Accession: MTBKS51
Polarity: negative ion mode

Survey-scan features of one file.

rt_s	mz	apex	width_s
345	808.030	2.3e1	4
345	746.285	2.1e1	5
345	537.318	1.5e1	4
345	405.211	1.4e1	3
346	368.110	4.3e1	5
346	853.010	1.9e1	5
346	168.831	1.9e1	4
346	694.112	1.8e1	4
346	779.309	4.8e1	8
346	839.299	3.2e1	5
346	683.071	2.6e1	3
346	753.235	1.5e1	5
347	689.065	4.4e1	3
347	639.159	2.6e1	3
347	179.107	1.8e1	8
347	638.154	2.6e1	4
348	764.312	2.7e1	4
348	742.040	1.4e1	5
350	574.232	1.4e1	7
350	763.326	3.7e1	3
350	102.951	2.0e1	4
351	819.280	2.3e1	4
351	478.088	3.0e1	4
351	537.326	2.0e1	5
351	745.259	1.9e1	3
351	959.290	1.8e1	4
351	565.352	1.7e1	4
352	523.346	5.6e1	5
352	546.099	3.0e1	4
352	172.834	2.2e1	6
353	519.316	9.3e1	5
353	524.347	1.8e1	5
353	821.304	1.7e1	4
353	777.286	1.6e1	3
354	137.010	3.8e1	4
354	557.296	1.8e1	4
354	506.114	4.0e1	3
355	835.341	9.6e1	4
355	520.319	2.2e1	5
355	645.254	2.1e1	2
